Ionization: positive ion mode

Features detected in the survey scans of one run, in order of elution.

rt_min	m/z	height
18.04	576.631	1.8e1
18.04	133.973	1.6e1
18.04	412.729	1.5e1
18.05	206.431	1.6e1
18.05	288.878	1.4e1
18.05	105.961	1.0e1
18.06	155.984	2.1e1
18.06	127.456	1.4e1
18.06	125.973	8.3e0
18.07	206.431	1.6e1
18.07	562.626	1.2e1
18.07	249.376	1.1e1
18.07	466.682	8.1e0
18.08	305.864	3.6e1
18.08	272.895	8.1e0
18.09	414.724	4.4e1
18.09	140.962	1.8e1
18.09	160.979	1.1e1
18.09	131.931	1.1e1
18.10	174.454	1.2e1
18.10	275.885	3.2e1
18.10	244.865	1.9e1
18.11	165.449	3.7e1
18.11	124.966	1.5e1
18.11	509.690	1.5e1
18.11	130.014	1.3e1
18.11	191.923	8.5e0
18.11	238.935	7.1e0
18.11	134.475	7.1e0
18.12	453.759	2.0e1
18.13	225.897	1.0e1
18.13	103.962	8.1e0
18.14	185.960	1.7e1
18.15	410.751	2.9e1
18.15	153.957	1.2e1
18.16	193.917	5.5e1
18.16	293.834	4.2e1
18.16	300.890	1.3e1
18.16	125.968	1.2e1
18.16	180.990	7.1e0
18.16	318.781	2.0e1
18.16	288.890	1.3e1
18.19	115.971	3.6e1
18.19	112.021	2.2e1
18.19	264.868	8.2e0
18.20	126.970	1.6e1
18.20	153.945	1.1e1
18.21	304.879	1.7e1
18.21	146.981	8.2e0
18.21	105.965	8.1e0
18.21	413.732	7.1e0
18.21	140.957	2.0e1
18.21	282.852	1.3e1
18.21	111.523	7.1e0
18.21	564.588	6.4e0
18.22	276.879	2.2e1
18.22	131.974	2.0e1
18.22	217.859	1.2e1
18.23	261.864	1.5e1
18.23	130.016	1.2e1
18.25	145.934	3.1e1
18.25	158.004	1.9e1
18.25	303.871	1.8e1
18.26	100.938	1.5e1
18.26	100.512	1.3e1
18.27	176.966	9.1e0
18.27	163.939	7.1e0
18.27	338.828	2.8e1
18.27	318.777	1.9e1
18.28	235.870	1.2e1
18.30	139.969	5.8e1
18.30	112.024	9.0e0
18.30	562.620	7.1e0
18.30	124.960	7.1e0
18.31	338.832	2.7e1
18.31	140.962	2.2e1
18.31	108.967	1.2e1
18.31	386.797	6.4e0
18.32	303.865	1.6e1
18.33	117.939	2.6e1
18.34	145.935	3.4e1
18.34	101.974	7.1e0
18.35	159.967	3.9e1
18.36	303.874	1.5e1
18.36	235.866	1.3e1
18.37	256.880	1.6e1
18.37	126.977	1.3e1
18.38	310.835	2.8e1
18.38	156.971	9.3e0
18.38	158.002	1.6e1
18.38	149.955	1.0e1
18.38	125.973	7.1e0
18.39	275.885	1.3e1
18.39	171.996	8.4e0
18.40	234.946	1.5e1
18.42	154.960	1.5e1
18.43	165.447	9.6e0
18.44	186.958	4.4e1
18.44	158.004	1.7e1
18.45	126.968	1.1e1
18.46	102.020	1.0e1
18.47	304.878	1.2e1
18.47	239.891	7.0e0
18.49	241.881	1.9e1
18.49	154.998	1.2e1
18.49	100.512	7.1e0
18.49	293.828	1.0e1
18.50	135.947	2.2e1
18.51	310.842	1.8e1
18.53	145.933	3.8e1
18.55	338.834	1.1e1
18.57	154.972	2.0e1
18.57	131.934	1.2e1
18.58	111.970	1.6e1
18.59	408.769	2.0e1
18.59	241.880	1.8e1
18.60	130.012	1.0e1
18.60	149.957	9.1e0
18.60	236.935	1.1e1
18.62	112.967	1.1e1
18.63	338.826	1.4e1
18.63	184.975	1.0e1
18.64	158.003	1.3e1
18.64	260.876	7.1e0
18.65	139.966	3.3e1
18.65	156.972	8.4e0
18.65	145.937	4.1e1
18.65	275.877	1.0e1
18.65	115.945	7.1e0
18.66	159.968	1.8e1
18.67	297.075	7.1e0
18.67	149.948	6.4e0
18.68	263.860	2.4e1
18.68	140.995	9.1e0
18.70	114.971	1.8e1
18.70	137.966	9.8e0
18.70	106.997	7.0e0
18.71	130.973	5.6e1
18.71	258.881	3.6e1
18.71	408.772	1.4e1
18.71	102.018	9.1e0
18.72	128.955	4.7e1
18.74	246.860	2.7e1
18.74	241.876	1.6e1
18.75	408.766	1.2e1
18.75	116.952	1.0e1
18.77	129.951	9.1e0
18.78	112.960	1.2e1
18.79	100.939	1.7e1
18.79	281.037	7.1e0
18.81	117.940	4.0e1
18.82	143.964	4.0e1
18.82	146.943	2.9e1
18.84	135.950	4.8e1
18.85	193.919	1.9e1
18.88	235.859	1.2e1
18.89	143.960	4.0e1
18.89	154.968	1.2e1
18.92	186.957	2.9e1
18.93	158.009	1.3e1
18.94	107.956	2.4e1
18.95	159.970	2.1e1
18.97	142.966	3.3e1
18.97	408.766	1.3e1
18.99	146.940	2.9e1
19.00	145.935	4.6e1
19.02	159.965	1.7e1
19.02	195.910	1.0e1
19.03	235.863	1.2e1
19.03	193.921	1.1e1
19.05	143.960	4.4e1
19.05	195.906	1.3e1
19.05	144.945	1.0e1
19.07	112.957	7.1e0
19.08	107.959	2.3e1
19.09	246.851	1.3e1
19.09	106.990	7.1e0
19.09	117.940	4.5e1
19.11	130.972	4.3e1
19.11	142.966	2.1e1
19.12	114.974	1.6e1
19.12	157.997	1.0e1
19.12	276.882	7.1e0
19.13	258.875	2.3e1
19.13	100.936	1.2e1
19.14	154.967	8.1e0
19.14	107.955	2.4e1
19.15	263.859	1.6e1
19.15	159.972	1.5e1
19.16	100.943	1.7e1
19.16	163.942	1.7e1
19.16	116.955	9.1e0
19.18	142.964	1.9e1
19.20	139.971	2.1e1
19.21	135.949	4.1e1
19.21	146.939	2.4e1
19.21	159.966	1.6e1
19.22	130.970	4.1e1
19.24	112.960	1.0e1
19.25	128.957	4.7e1
